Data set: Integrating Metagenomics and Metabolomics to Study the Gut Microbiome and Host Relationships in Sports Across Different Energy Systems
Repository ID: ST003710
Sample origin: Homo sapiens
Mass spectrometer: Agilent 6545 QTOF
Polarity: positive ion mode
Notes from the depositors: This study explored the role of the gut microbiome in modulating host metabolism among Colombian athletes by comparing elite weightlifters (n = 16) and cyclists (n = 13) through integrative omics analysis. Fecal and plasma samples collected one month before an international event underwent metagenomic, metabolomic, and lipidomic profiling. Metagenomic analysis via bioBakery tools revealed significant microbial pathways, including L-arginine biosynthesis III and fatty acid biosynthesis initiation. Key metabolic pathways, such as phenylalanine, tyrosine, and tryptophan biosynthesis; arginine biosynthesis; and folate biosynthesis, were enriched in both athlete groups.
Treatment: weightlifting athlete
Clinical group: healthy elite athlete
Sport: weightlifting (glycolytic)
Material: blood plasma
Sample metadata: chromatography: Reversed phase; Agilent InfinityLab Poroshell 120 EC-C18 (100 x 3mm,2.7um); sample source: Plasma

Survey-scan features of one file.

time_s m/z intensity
702 595.259 1.2e4
702 538.309 8.9e3
703 518.323 1.3e5
703 1015.639 3.7e4
703 534.296 3.6e4
703 1044.586 2.1e4
703 1080.564 9.1e3
705 400.344 1.4e5
708 522.357 4.7e5
708 544.338 3.3e4
708 560.311 9.6e3
708 528.310 8.6e3
709 523.403 1.2e4
710 332.332 8.1e4
712 570.356 3.5e4
713 284.332 3.8e4
719 480.309 6.1e4
719 510.356 1.2e4
721 438.299 2.2e4
722 426.359 1.3e5
722 546.354 1.8e4
723 482.362 2.9e5
723 504.344 2.0e4
724 522.361 1.5e6
724 523.361 9.1e5
724 1043.706 3.1e5
724 544.339 1.4e5
724 104.107 5.6e4
724 1065.688 4.8e4
724 184.074 4.5e4
724 560.312 3.6e4
724 1003.710 3.4e4
724 1067.670 2.8e4
724 1054.689 1.1e4
724 621.274 1.1e4
724 1070.666 9.3e3
724 550.315 8.4e3
724 795.011 8.4e3
725 1001.696 2.2e4
725 1096.615 1.3e4
726 480.346 3.2e5
727 502.328 1.5e4
732 399.251 2.0e4
734 233.191 2.0e4
735 118.086 1.1e4
736 510.356 7.8e4
736 572.372 2.7e4
743 326.379 1.1e5
743 464.314 1.0e4
745 508.378 9.8e4
746 510.357 1.9e5
746 532.339 1.8e4
747 548.372 5.0e4
748 506.362 1.4e4
750 270.316 1.1e4
753 223.064 2.2e4
753 225.043 9.2e3
754 243.175 1.7e4
754 281.051 1.1e4
756 762.559 1.7e4
757 149.024 2.4e5
757 121.029 2.9e4
757 129.019 2.5e4
757 383.205 1.5e4
757 111.008 1.2e4
757 361.223 1.0e4
757 590.382 9.5e3
757 301.141 8.9e3
758 782.572 6.2e5
758 758.572 2.9e5
758 760.586 1.7e5
758 786.602 1.5e5
758 768.592 4.4e4
758 808.586 4.1e4
758 794.607 3.5e4
758 732.555 2.5e4
758 810.601 2.4e4
758 718.533 2.1e4
758 703.576 2.1e4
758 756.555 1.9e4
758 494.362 1.9e4
758 185.081 1.8e4
758 812.616 1.4e4
758 742.576 1.3e4
758 496.341 1.3e4
758 744.591 1.2e4
758 184.074 1.1e4
758 785.649 1.1e4
758 766.575 1.0e4
758 787.661 1.0e4
758 772.587 9.8e3
758 729.593 8.4e3
759 674.506 2.4e4
759 506.361 8.5e3
762 630.480 2.6e4
764 586.454 2.8e4
766 542.427 2.5e4
767 498.401 2.6e4
769 454.374 1.9e4
769 339.196 1.4e4
770 430.390 5.0e4
770 482.325 1.1e4
770 349.296 1.1e4
770 393.321 1.0e4
770 410.348 1.0e4
772 854.584 1.2e4
773 428.374 5.6e4
774 810.558 1.9e4
775 125.000 1.2e4
776 524.374 1.1e6
776 184.074 1.2e5
776 546.354 9.3e4
776 360.363 2.6e4
776 562.328 2.2e4
776 1047.737 2.0e4
777 766.532 2.8e4
779 722.506 3.5e4
782 678.480 4.1e4
784 634.453 4.1e4
786 590.427 3.6e4
788 482.325 1.1e5
788 341.306 1.2e4
788 338.342 1.1e4
788 547.403 1.0e4
790 804.553 2.4e4
790 502.375 2.1e4
791 780.554 1.4e4
791 458.348 1.0e4
792 546.400 3.2e4
793 546.354 2.0e5
793 506.361 2.0e4
794 524.382 1.5e6
794 525.378 1.3e6
794 1047.739 1.0e6
794 524.492 2.6e5
794 1069.718 9.0e4
794 184.074 6.9e4
794 104.107 5.6e4
794 526.426 3.0e4
794 1058.719 1.8e4
794 552.331 1.8e4
794 814.014 1.6e4
794 1074.193 1.1e4
794 1085.692 1.0e4
795 562.328 4.6e4
798 257.191 1.9e4
811 185.117 4.1e4
811 550.387 3.4e4
811 139.112 2.8e4
811 121.101 1.5e4
811 309.204 1.2e4
816 466.330 2.8e4
817 111.117 2.3e4
817 69.070 1.4e4
821 510.393 6.7e4
822 508.377 4.5e4
823 521.421 1.4e4
826 336.327 1.3e4
834 485.291 1.5e4
837 781.557 9.1e3
838 782.629 3.9e4
840 804.553 3.4e4
842 538.387 1.7e4
842 118.086 1.4e4
843 485.293 1.3e6
843 133.101 3.8e5
843 502.318 3.4e5
843 507.273 3.4e5
843 523.247 2.3e5
843 189.112 2.3e5
843 986.600 2.0e5
843 337.202 1.8e5
843 149.096 1.7e5
843 171.102 1.5e5
843 991.556 1.2e5
843 127.075 5.5e4
843 530.348 4.6e4
843 153.091 4.4e4
843 1007.529 4.1e4
843 104.062 4.1e4
843 351.181 3.4e4
843 111.081 3.1e4
843 105.070 2.5e4
843 85.065 2.2e4
843 319.191 2.1e4
843 467.280 1.9e4
843 147.081 1.6e4
843 103.054 1.4e4
843 586.375 1.3e4
843 125.096 1.2e4
843 487.339 1.2e4
843 109.065 1.1e4
843 129.091 9.2e3
843 107.086 8.6e3
844 516.333 2.2e4
844 340.395 1.1e4
846 98.961 1.4e4
846 223.064 1.3e4
849 481.351 1.3e4
852 223.064 1.3e4
852 281.051 8.5e3
852 389.341 8.4e3
853 352.322 1.4e4
853 75.945 1.1e4
857 507.366 1.2e4
858 427.304 1.4e4
861 904.478 8.9e3
866 787.662 9.6e3
867 149.023 3.5e4
867 398.233 3.2e4
871 509.382 1.5e4
872 256.264 1.2e4
878 628.464 8.8e3
879 572.453 1.6e4
880 311.165 1.8e4
883 675.545 1.5e5
883 329.248 1.1e4
884 758.627 3.0e4
884 697.527 2.0e4
889 313.274 1.9e4
892 509.382 9.2e3
893 368.426 9.1e4
893 282.280 1.1e4
893 496.386 9.2e3
894 552.404 2.6e4
894 269.227 9.1e3
897 787.663 1.4e4
898 452.358 9.1e3
905 313.274 6.6e4
905 239.237 3.6e4
905 353.267 2.3e4
905 257.248 1.7e4
905 691.531 1.5e4
905 109.101 1.3e4
905 95.086 1.3e4
905 331.285 1.2e4
905 83.086 8.9e3
906 376.319 1.4e4
908 337.168 1.6e4
908 820.527 1.2e4
908 535.398 1.0e4
909 782.572 6.3e5
909 732.556 1.3e5
909 809.589 1.2e5
909 804.553 1.1e5
909 794.607 8.1e4
909 756.555 7.4e4
909 754.539 3.6e4
909 786.658 3.5e4
909 770.602 2.5e4
909 831.572 2.3e4
909 790.574 2.1e4
909 816.590 2.0e4
909 778.538 1.4e4
909 764.560 1.1e4
910 742.576 1.9e4
912 336.327 1.2e4
919 535.398 9.4e3
921 734.566 1.9e4
924 512.469 1.5e4
927 825.483 9.0e3
929 703.577 6.1e5
929 706.586 1.1e4
931 371.101 2.5e4
931 223.064 8.8e3
933 701.562 4.5e5
933 705.583 5.7e4
933 184.073 5.2e4
934 723.543 3.9e4
937 371.102 1.3e4
943 430.383 8.4e3
947 732.607 1.8e4
949 806.634 6.8e4
949 469.390 6.1e4
949 491.372 2.4e4
949 433.369 1.7e4
949 379.285 8.8e3
952 384.348 1.7e4
952 422.304 1.3e4
953 521.421 6.2e4
953 807.635 4.2e4
953 503.410 1.3e4
954 806.572 7.5e5
954 828.553 1.4e5
954 725.558 7.3e4
954 834.601 5.0e4
954 561.413 3.5e4
954 844.527 1.5e4
954 856.584 9.9e3
954 741.532 9.5e3
954 354.194 8.6e3
954 313.168 8.5e3
955 801.554 1.3e5
955 219.175 4.9e4
955 822.541 9.1e3
956 338.343 6.7e5
956 406.330 1.1e5
956 321.316 2.1e4
956 339.381 1.5e4
956 820.587 1.4e4
956 360.324 9.6e3
959 563.429 5.2e4
959 474.314 1.1e4
960 281.248 2.3e4
960 797.621 1.3e4
962 811.667 2.9e4
962 821.590 8.4e3
963 731.605 1.9e4
965 469.389 1.8e4
966 744.556 3.8e4
966 758.685 2.0e4
966 772.618 1.3e4
966 577.484 1.1e4
967 810.602 2.3e5
967 832.586 6.6e4
967 796.527 4.3e4
967 796.615 2.9e4
967 766.536 1.3e4
968 835.605 2.5e4
968 696.652 1.5e4
968 820.619 1.2e4
968 746.604 1.2e4
968 727.575 9.3e3
969 812.670 1.8e4
970 813.682 1.5e4
971 759.640 8.2e4
974 281.248 2.8e4
974 563.429 2.5e4
975 310.311 3.3e4
975 745.559 1.7e4
976 518.369 1.7e4
976 381.301 1.3e4
976 159.065 9.3e3
977 495.405 9.4e3
978 601.440 1.4e4
981 759.647 9.0e4
981 785.651 2.9e4
981 579.427 1.7e4
982 758.575 1.4e6
982 480.390 8.5e3
983 557.414 1.8e4
984 797.625 1.2e4
985 784.646 3.9e4
985 797.590 9.8e3
987 730.540 4.3e4
987 535.401 1.3e4
987 494.567 1.1e4
988 773.591 1.5e4
989 513.388 8.8e3
990 336.327 1.9e4
990 647.514 1.6e4
990 523.437 8.7e3
991 640.589 5.1e4
991 495.405 8.7e3
992 406.330 1.8e4
992 341.306 1.0e4
992 577.484 9.7e3
993 340.357 1.3e4
994 666.605 1.4e4
994 746.568 1.0e4
995 563.429 1.7e4
995 610.579 1.1e4
996 484.344 1.5e4
997 531.409 2.2e4
997 416.353 1.8e4
998 628.195 2.0e4
998 371.102 1.2e4
999 760.585 5.5e5
1000 772.588 3.0e4
1000 832.634 1.2e4
1000 532.412 8.9e3
1001 366.374 1.8e4
1002 628.196 1.0e4
1003 789.616 1.8e4
1003 419.317 1.1e4
1004 760.646 6.1e4
1005 772.620 1.1e4
1007 595.494 1.6e4
1007 774.599 9.4e3
1008 730.595 3.8e4
1009 568.429 1.1e5
1009 700.557 1.1e4
1010 792.590 2.3e4
1011 656.532 1.4e4
1012 761.589 1.9e5
1012 729.592 7.5e4
1012 371.101 8.5e3
1013 758.685 1.8e4
1013 793.594 1.3e4
1014 850.252 5.2e4
1014 787.665 2.7e4
1014 612.506 1.9e4
1014 814.626 1.2e4
1014 407.389 1.1e4
1016 568.479 1.7e4
1016 708.513 1.4e4
1016 591.460 1.1e4
1017 665.462 3.1e4
1018 524.453 1.8e4
1018 366.374 1.5e4
